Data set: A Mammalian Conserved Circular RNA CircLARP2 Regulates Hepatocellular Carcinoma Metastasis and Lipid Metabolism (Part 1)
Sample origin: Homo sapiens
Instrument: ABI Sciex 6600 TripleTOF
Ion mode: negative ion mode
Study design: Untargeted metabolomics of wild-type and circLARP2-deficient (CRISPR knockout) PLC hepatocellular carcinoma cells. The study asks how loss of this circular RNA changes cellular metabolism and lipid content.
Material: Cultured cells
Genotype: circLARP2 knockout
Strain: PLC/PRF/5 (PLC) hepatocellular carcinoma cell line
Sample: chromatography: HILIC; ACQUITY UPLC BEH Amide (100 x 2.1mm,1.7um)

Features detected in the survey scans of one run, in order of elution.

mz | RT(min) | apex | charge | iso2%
1468.034 | 16.95 | 7.7e5 | 1 | 44
1490.021 | 16.95 | 1.6e5 | 1 | 32
306.920 | 16.97 | 1.9e5 | - | -
452.925 | 16.97 | 1.5e5 | - | -
446.907 | 16.97 | 1.0e5 | - | -
1509.952 | 17.00 | 1.1e5 | 1 | -
1388.004 | 17.00 | 1.1e5 | 1 | -
1587.972 | 17.00 | 1.0e5 | 1 | -
1561.963 | 17.02 | 1.5e5 | 1 | 54
1613.991 | 17.02 | 1.4e5 | - | -
1487.954 | 17.02 | 1.0e5 | 1 | -
1514.979 | 17.02 | 1.0e5 | 1 | -
1555.945 | 17.02 | 9.8e4 | 1 | 40
848.774 | 17.04 | 5.2e5 | 1 | -
1519.984 | 17.04 | 4.1e5 | 1 | 33
1493.968 | 17.04 | 4.0e5 | 1 | 37
1377.983 | 17.04 | 3.7e5 | 1 | 35
1539.984 | 17.04 | 1.3e5 | 1 | 64
727.514 | 17.06 | 2.3e5 | 2 | -
874.790 | 17.06 | 2.2e5 | 1 | -
701.497 | 17.06 | 1.1e5 | 2 | -
1546.002 | 17.08 | 4.2e5 | 1 | 43
1189.912 | 17.08 | 2.7e5 | 1 | 31
714.506 | 17.08 | 1.2e5 | 2 | -
1069.893 | 17.09 | 1.2e6 | 1 | 27
1482.045 | 17.09 | 7.4e5 | 1 | -
1085.878 | 17.09 | 1.4e5 | 1 | 68
1035.887 | 17.09 | 1.3e5 | 1 | -
1505.035 | 17.09 | 1.3e5 | 1 | -
1163.897 | 17.11 | 5.2e5 | 1 | 34
1137.881 | 17.11 | 2.2e5 | 1 | -
1614.994 | 17.11 | 1.0e5 | 1 | -
1231.884 | 17.13 | 1.9e5 | 1 | 30
1467.020 | 17.15 | 2.0e5 | - | -
1418.016 | 17.17 | 7.7e5 | 1 | 36
1445.036 | 17.17 | 7.2e5 | 1 | 16
299.920 | 17.17 | 1.4e5 | - | -
384.937 | 17.18 | 4.6e5 | 1 | -
1470.048 | 17.18 | 4.6e5 | 1 | 44
306.920 | 17.18 | 2.9e5 | - | -
452.925 | 17.18 | 2.4e5 | - | -
374.908 | 17.18 | 1.6e5 | - | -
300.903 | 17.18 | 1.5e5 | - | -
1492.037 | 17.18 | 1.2e5 | 1 | -
232.915 | 17.18 | 1.2e5 | - | -
218.983 | 17.18 | 1.1e5 | - | -
439.890 | 17.18 | 1.1e5 | 1 | -
333.939 | 17.18 | 1.0e5 | - | -
310.932 | 17.20 | 5.7e5 | 1 | -
378.920 | 17.20 | 4.2e5 | 1 | -
238.932 | 17.20 | 2.7e5 | - | -
304.915 | 17.20 | 2.0e5 | - | -
446.908 | 17.20 | 1.6e5 | - | -
332.923 | 17.20 | 1.4e5 | - | -
368.891 | 17.20 | 1.3e5 | - | -
520.912 | 17.20 | 1.1e5 | - | -
308.917 | 17.20 | 1.1e5 | - | -
1177.913 | 17.22 | 1.4e5 | 1 | -
1135.940 | 17.22 | 1.3e5 | 1 | 34
1109.925 | 17.24 | 7.1e5 | 1 | 31
876.806 | 17.24 | 9.7e4 | 1 | -
1083.909 | 17.26 | 4.0e5 | 1 | 23
875.738 | 17.28 | 9.1e5 | 1 | 22
849.722 | 17.28 | 3.1e5 | 1 | 20
865.709 | 17.28 | 1.6e5 | 1 | 39
230.956 | 17.28 | 1.4e5 | - | -
901.754 | 17.29 | 8.1e5 | 1 | 22
1433.035 | 17.31 | 5.7e5 | 1 | 16
1484.063 | 17.31 | 3.0e5 | 1 | 47
1460.054 | 17.33 | 2.9e5 | 1 | 9
927.770 | 17.33 | 2.6e5 | 1 | -
891.725 | 17.33 | 1.3e5 | 1 | 65
1149.956 | 17.36 | 1.6e5 | 1 | -
928.837 | 17.36 | 1.0e5 | 1 | -
1191.928 | 17.38 | 5.6e5 | 1 | 28
238.932 | 17.38 | 1.9e5 | - | -
1259.915 | 17.38 | 1.7e5 | 1 | 30
306.920 | 17.38 | 1.6e5 | - | -
1233.900 | 17.38 | 1.4e5 | 1 | -
1113.910 | 17.38 | 1.3e5 | 1 | 83
303.915 | 17.38 | 1.1e5 | - | -
902.822 | 17.38 | 1.0e5 | 1 | -
1165.912 | 17.40 | 3.9e5 | 1 | 28
323.222 | 17.40 | 1.5e5 | 1 | -
351.253 | 17.40 | 1.3e5 | - | -
1087.896 | 17.40 | 1.2e5 | 1 | 57
233.931 | 17.42 | 1.5e5 | - | -
889.754 | 17.43 | 4.3e5 | 1 | 19
915.770 | 17.43 | 3.4e5 | 1 | 14
933.759 | 17.43 | 2.4e5 | 1 | -
1132.872 | 17.43 | 2.1e5 | 1 | -
255.234 | 17.43 | 2.1e5 | - | -
256.956 | 17.43 | 2.0e5 | - | -
863.738 | 17.43 | 1.5e5 | 1 | 24
959.774 | 17.43 | 1.0e5 | 1 | -
907.744 | 17.43 | 9.7e4 | 1 | -
226.967 | 17.45 | 2.0e5 | - | -
953.785 | 17.45 | 1.1e5 | 1 | -
452.925 | 17.49 | 2.8e5 | - | -
242.944 | 17.51 | 1.1e6 | - | -
384.937 | 17.51 | 4.9e5 | - | -
930.853 | 17.51 | 3.7e5 | 1 | -
956.869 | 17.51 | 2.9e5 | 1 | -
1137.956 | 17.51 | 1.8e5 | 1 | 31
294.954 | 17.51 | 1.2e5 | - | -
362.942 | 17.51 | 1.1e5 | 1 | -
1111.941 | 17.53 | 4.3e5 | 1 | 26
904.837 | 17.53 | 2.1e5 | 1 | -
935.775 | 17.53 | 1.8e5 | 1 | -
1134.884 | 17.53 | 1.2e5 | 1 | -
1108.872 | 17.53 | 1.1e5 | 1 | 28
919.757 | 17.54 | 1.5e5 | 1 | 77
336.943 | 17.54 | 1.0e5 | - | -
894.744 | 17.56 | 1.0e5 | - | -
221.025 | 17.56 | 1.0e5 | - | -
249.979 | 17.58 | 7.8e5 | - | -
209.927 | 17.58 | 1.5e5 | - | -
285.910 | 17.58 | 1.1e5 | - | -
877.754 | 17.60 | 6.8e5 | 1 | 21
893.740 | 17.62 | 1.5e5 | - | -
930.853 | 17.65 | 3.4e5 | 1 | -
955.801 | 17.65 | 2.9e5 | 1 | 26
918.853 | 17.65 | 1.8e5 | 1 | -
944.869 | 17.65 | 1.2e5 | - | -
1125.956 | 17.67 | 7.5e5 | 1 | 31
904.837 | 17.67 | 1.8e5 | 1 | -
981.817 | 17.67 | 1.1e5 | 1 | -
1151.972 | 17.67 | 1.0e5 | 1 | 27
917.786 | 17.71 | 3.8e5 | 1 | 20
943.801 | 17.71 | 3.0e5 | 1 | 20
891.770 | 17.71 | 1.4e5 | 1 | 21
907.756 | 17.73 | 1.0e5 | 1 | 49
961.791 | 17.73 | 9.8e4 | 1 | -
299.920 | 17.74 | 1.5e5 | 1 | -
323.222 | 17.74 | 1.4e5 | 1 | -
351.253 | 17.74 | 1.3e5 | 1 | -
303.915 | 17.74 | 1.1e5 | - | -
361.165 | 17.74 | 9.8e4 | - | -
861.758 | 17.76 | 1.1e5 | 1 | 18
958.885 | 17.78 | 4.9e5 | 1 | 22
932.869 | 17.78 | 4.5e5 | 1 | 27
945.872 | 17.78 | 1.0e5 | - | -
1086.888 | 17.80 | 1.3e5 | 1 | 27
957.817 | 17.85 | 9.1e5 | 1 | 24
905.785 | 17.87 | 7.1e5 | 1 | 22
879.765 | 17.87 | 1.2e5 | - | -
983.833 | 17.89 | 1.7e5 | 1 | 26
958.884 | 17.91 | 3.8e5 | 1 | -
932.869 | 17.91 | 3.4e5 | 1 | -
960.899 | 17.93 | 3.5e5 | 1 | -
887.775 | 17.93 | 1.4e5 | 1 | -
861.759 | 17.93 | 1.1e5 | 1 | -
946.884 | 17.93 | 9.9e4 | 1 | -
945.817 | 17.97 | 2.0e5 | 1 | 25
971.832 | 17.97 | 1.4e5 | 1 | 28
919.800 | 17.97 | 1.0e5 | 1 | 16
889.790 | 17.98 | 6.2e5 | 1 | 22
915.806 | 17.98 | 1.2e5 | 1 | 20
863.775 | 18.00 | 6.0e5 | 1 | 18
853.746 | 18.00 | 1.3e5 | 1 | 43
837.759 | 18.00 | 1.0e5 | 1 | -
323.222 | 18.06 | 1.4e5 | 1 | 9
975.819 | 18.08 | 1.5e5 | 1 | 58
959.833 | 18.09 | 6.3e5 | 1 | 23
985.848 | 18.09 | 5.2e5 | 1 | 22
1011.864 | 18.09 | 1.5e5 | 1 | 29
949.804 | 18.09 | 1.5e5 | 1 | 54
933.817 | 18.11 | 3.6e5 | 1 | 23
962.911 | 18.13 | 1.0e5 | 1 | 14
891.806 | 18.22 | 4.1e5 | 1 | 19
917.822 | 18.22 | 2.4e5 | 1 | 22
881.777 | 18.22 | 1.3e5 | 1 | 47
943.837 | 18.22 | 1.2e5 | 1 | -
865.790 | 18.24 | 9.7e4 | 1 | -
1013.880 | 18.28 | 4.5e5 | 1 | 25
1003.851 | 18.28 | 1.3e5 | 1 | 73
987.864 | 18.30 | 3.3e5 | 1 | 27
977.835 | 18.32 | 1.3e5 | 1 | 52
961.849 | 18.32 | 1.0e5 | 1 | 24
919.838 | 18.43 | 1.0e5 | 1 | -
1041.911 | 18.47 | 2.5e5 | 1 | 29
1032.886 | 18.48 | 9.8e4 | 1 | -
1015.896 | 18.50 | 2.9e5 | 1 | 29
1005.867 | 18.50 | 1.3e5 | 1 | 65
989.880 | 18.52 | 1.5e5 | 1 | 24
333.940 | 18.58 | 1.5e5 | - | -
265.952 | 18.58 | 1.2e5 | - | -
296.891 | 18.58 | 1.2e5 | - | -
300.903 | 18.58 | 1.1e5 | - | -
1262.016 | 18.65 | 2.2e5 | 1 | 52
1043.927 | 18.69 | 1.7e5 | 1 | 25
1017.911 | 18.71 | 1.4e5 | 1 | 28
377.275 | 18.74 | 2.1e5 | - | -
323.222 | 18.76 | 2.1e5 | - | -
379.270 | 18.82 | 1.4e5 | - | -
283.265 | 18.91 | 2.3e5 | - | -
1358.220 | 19.00 | 1.0e5 | 1 | 59
293.177 | 19.09 | 2.1e5 | - | -
351.253 | 19.11 | 1.7e5 | - | -
265.149 | 19.37 | 2.6e5 | - | -
236.106 | 19.44 | 1.4e5 | - | -
379.158 | 19.55 | 9.9e4 | - | -
311.170 | 19.57 | 5.4e5 | - | -
312.173 | 19.66 | 1.1e5 | - | -
325.186 | 19.86 | 5.2e5 | - | -
339.201 | 19.86 | 3.7e5 | - | -
326.189 | 19.93 | 1.2e5 | - | -
297.154 | 20.28 | 1.8e5 | - | -
313.882 | 20.66 | 1.1e5 | - | -
361.165 | 20.68 | 1.3e5 | - | -
205.840 | 20.73 | 2.2e5 | - | -
225.898 | 20.79 | 3.4e5 | - | -
228.904 | 20.79 | 1.7e5 | - | -
288.860 | 20.81 | 1.2e5 | - | -
207.837 | 20.93 | 2.1e5 | - | -
217.866 | 20.93 | 1.6e5 | - | -
239.950 | 20.95 | 1.3e5 | - | -
286.863 | 20.95 | 1.2e5 | - | -
296.892 | 20.99 | 3.8e5 | - | -
215.869 | 20.99 | 2.5e5 | - | -
323.911 | 21.02 | 2.0e5 | - | -
298.889 | 21.06 | 2.4e5 | - | -
230.901 | 21.06 | 1.3e5 | - | -
232.932 | 21.06 | 1.1e5 | - | -
357.879 | 21.08 | 1.4e5 | - | -
227.895 | 21.08 | 1.3e5 | - | -
425.867 | 21.08 | 1.2e5 | - | -
255.923 | 21.09 | 1.1e5 | - | -
299.920 | 21.11 | 4.0e5 | - | -
364.879 | 21.11 | 2.5e5 | - | -
391.899 | 21.13 | 1.6e5 | - | -
502.852 | 21.13 | 1.6e5 | - | -
238.932 | 21.15 | 8.1e5 | 1 | 38
367.908 | 21.15 | 4.5e5 | 1 | 10
432.867 | 21.15 | 2.5e5 | - | -
265.952 | 21.15 | 2.2e5 | - | -
292.988 | 21.15 | 1.8e5 | - | -
527.875 | 21.15 | 1.7e5 | - | -
366.876 | 21.15 | 1.6e5 | - | -
570.840 | 21.15 | 1.6e5 | - | -
459.887 | 21.15 | 1.5e5 | - | -
303.915 | 21.15 | 1.3e5 | - | -
595.863 | 21.15 | 1.2e5 | - | -
350.947 | 21.15 | 1.1e5 | - | -
374.908 | 21.17 | 1.0e6 | 1 | 32
333.940 | 21.17 | 4.1e5 | - | -
435.896 | 21.17 | 3.0e5 | - | -
500.855 | 21.17 | 2.6e5 | - | -
636.831 | 21.17 | 2.5e5 | - | -
568.843 | 21.17 | 2.5e5 | - | -
322.895 | 21.17 | 1.6e5 | - | -
638.828 | 21.17 | 1.5e5 | - | -
434.864 | 21.17 | 1.4e5 | - | -
429.862 | 21.17 | 9.8e4 | - | -
442.896 | 21.18 | 9.3e5 | 1 | 35
401.927 | 21.18 | 4.0e5 | - | -
469.916 | 21.18 | 3.1e5 | - | -
704.819 | 21.18 | 2.4e5 | - | -
458.871 | 21.18 | 2.2e5 | - | -
503.884 | 21.18 | 1.6e5 | - | -
621.864 | 21.18 | 1.2e5 | - | -
528.855 | 21.18 | 1.1e5 | - | -
706.816 | 21.18 | 1.1e5 | - | -
510.884 | 21.20 | 9.7e5 | 1 | 30
578.872 | 21.20 | 8.9e5 | - | -
646.860 | 21.20 | 8.0e5 | 1 | 29
594.845 | 21.20 | 3.7e5 | - | -
537.905 | 21.20 | 3.0e5 | - | -
662.833 | 21.20 | 2.9e5 | - | -
526.857 | 21.20 | 2.8e5 | - | -
605.892 | 21.20 | 2.4e5 | - | -
360.976 | 21.20 | 2.2e5 | - | -
390.884 | 21.20 | 1.7e5 | - | -
772.806 | 21.20 | 1.6e5 | - | -
564.939 | 21.20 | 1.6e5 | - | -
664.831 | 21.20 | 1.3e5 | - | -
578.955 | 21.20 | 1.3e5 | - | -
663.850 | 21.20 | 1.1e5 | - | -
553.877 | 21.20 | 1.1e5 | - | -
485.889 | 21.20 | 9.9e4 | - | -
332.924 | 21.22 | 7.4e5 | - | -
714.848 | 21.22 | 6.8e5 | 1 | 34
264.936 | 21.22 | 3.8e5 | - | -
317.953 | 21.22 | 3.5e5 | - | -
580.869 | 21.22 | 3.1e5 | - | -
730.822 | 21.22 | 3.0e5 | - | -
741.865 | 21.22 | 2.2e5 | - | -
673.877 | 21.22 | 1.9e5 | - | -
784.835 | 21.22 | 1.9e5 | - | -
714.929 | 21.22 | 1.6e5 | - | -
782.918 | 21.22 | 1.5e5 | - | -
398.989 | 21.22 | 1.4e5 | - | -
596.843 | 21.22 | 1.2e5 | - | -
731.837 | 21.22 | 1.1e5 | - | -
800.809 | 21.22 | 1.1e5 | - | -
732.820 | 21.22 | 1.1e5 | - | -
696.879 | 21.22 | 1.0e5 | - | -
772.889 | 21.22 | 9.8e4 | - | -
507.878 | 21.24 | 3.6e5 | - | -
521.916 | 21.24 | 3.4e5 | - | -
371.903 | 21.24 | 3.2e5 | - | -
798.810 | 21.24 | 2.7e5 | - | -
986.799 | 21.24 | 2.4e5 | - | -
492.918 | 21.24 | 2.3e5 | - | -
402.887 | 21.24 | 2.1e5 | - | -
424.930 | 21.24 | 2.1e5 | - | -
560.906 | 21.24 | 1.7e5 | - | -
331.002 | 21.24 | 1.5e5 | - | -
632.926 | 21.24 | 1.4e5 | - | -
622.897 | 21.24 | 1.4e5 | - | -
945.825 | 21.24 | 1.4e5 | - | -
850.904 | 21.24 | 1.3e5 | - | -
404.884 | 21.24 | 1.2e5 | - | -
263.014 | 21.24 | 1.1e5 | - | -
510.967 | 21.24 | 1.0e5 | - | -
470.875 | 21.24 | 1.0e5 | - | -
730.904 | 21.24 | 9.7e4 | - | -
604.874 | 21.25 | 9.8e5 | - | -
860.852 | 21.25 | 8.0e5 | 1 | -
646.942 | 21.25 | 1.8e5 | - | -
918.893 | 21.25 | 1.5e5 | - | -
628.893 | 21.25 | 1.3e5 | - | -
679.852 | 21.25 | 1.1e5 | - | -
758.871 | 21.25 | 1.1e5 | - | -
538.886 | 21.25 | 9.8e4 | - | -
792.864 | 21.27 | 1.3e6 | 1 | -
740.850 | 21.27 | 8.2e5 | - | -
928.840 | 21.27 | 5.6e5 | 1 | -
876.826 | 21.27 | 4.6e5 | 1 | -
850.824 | 21.27 | 3.8e5 | - | -
575.865 | 21.27 | 2.8e5 | - | -
1012.803 | 21.27 | 2.8e5 | 1 | -
779.829 | 21.27 | 2.2e5 | - | -
356.942 | 21.27 | 2.1e5 | - | -
892.804 | 21.27 | 2.1e5 | 1 | -
688.842 | 21.27 | 2.0e5 | - | -
1064.818 | 21.27 | 2.0e5 | - | -
934.786 | 21.27 | 1.9e5 | - | -
496.951 | 21.27 | 1.7e5 | - | -
543.876 | 21.27 | 1.6e5 | - | -
990.811 | 21.27 | 1.5e5 | - | -
700.915 | 21.27 | 1.2e5 | - | -
976.771 | 21.27 | 1.1e5 | - | -
552.860 | 21.27 | 1.1e5 | - | -
1028.779 | 21.27 | 1.1e5 | - | -
931.780 | 21.27 | 1.0e5 | - | -
583.887 | 21.27 | 9.7e4 | - | -
591.840 | 21.27 | 9.7e4 | - | -
536.886 | 21.29 | 1.1e6 | - | -
468.899 | 21.29 | 9.3e5 | - | -
400.911 | 21.29 | 8.6e5 | 1 | -
672.862 | 21.29 | 8.1e5 | - | -
808.838 | 21.29 | 6.7e5 | 1 | -
782.836 | 21.29 | 5.4e5 | 1 | -
718.859 | 21.29 | 5.2e5 | 1 | -
439.890 | 21.29 | 4.9e5 | - | -
944.814 | 21.29 | 3.9e5 | - | -
854.835 | 21.29 | 3.6e5 | 1 | 24
766.863 | 21.29 | 3.3e5 | - | -
698.876 | 21.29 | 3.2e5 | - | -
918.812 | 21.29 | 2.9e5 | 1 | 44
562.901 | 21.29 | 2.8e5 | - | -
824.819 | 21.29 | 2.8e5 | 1 | 29
711.841 | 21.29 | 2.6e5 | - | -
694.866 | 21.29 | 2.6e5 | 1 | -
643.854 | 21.29 | 2.5e5 | - | -
762.854 | 21.29 | 2.3e5 | - | -
288.954 | 21.29 | 2.2e5 | - | -
430.930 | 21.29 | 2.1e5 | - | -
475.889 | 21.29 | 2.0e5 | - | -
428.963 | 21.29 | 1.9e5 | - | -
847.816 | 21.29 | 1.8e5 | - | -
960.793 | 21.29 | 1.8e5 | 1 | -
598.856 | 21.29 | 1.7e5 | - | -
915.804 | 21.29 | 1.7e5 | 1 | -
830.840 | 21.29 | 1.7e5 | - | -
522.917 | 21.29 | 1.6e5 | - | -
666.845 | 21.29 | 1.6e5 | 1 | -
1080.790 | 21.29 | 1.6e5 | - | -
840.795 | 21.29 | 1.5e5 | - | -
490.902 | 21.29 | 1.5e5 | - | -
620.852 | 21.29 | 1.5e5 | - | -
387.116 | 21.29 | 1.5e5 | - | -
611.864 | 21.29 | 1.4e5 | - | -
898.828 | 21.29 | 1.3e5 | - | -
846.812 | 21.29 | 1.3e5 | - | -
318.954 | 21.29 | 1.3e5 | - | -
710.836 | 21.29 | 1.3e5 | - | -
1148.777 | 21.29 | 1.3e5 | - | -
651.875 | 21.29 | 1.3e5 | - | -
757.838 | 21.29 | 1.2e5 | - | -
988.796 | 21.29 | 1.2e5 | - | -
1132.804 | 21.29 | 1.2e5 | - | -
690.884 | 21.29 | 1.2e5 | - | -
908.782 | 21.29 | 1.2e5 | 1 | 91
829.833 | 21.29 | 1.1e5 | - | -
914.798 | 21.29 | 1.1e5 | - | -
236.931 | 21.29 | 9.8e4 | - | -
748.842 | 21.29 | 9.7e4 | - | -
786.847 | 21.31 | 3.9e5 | 1 | -
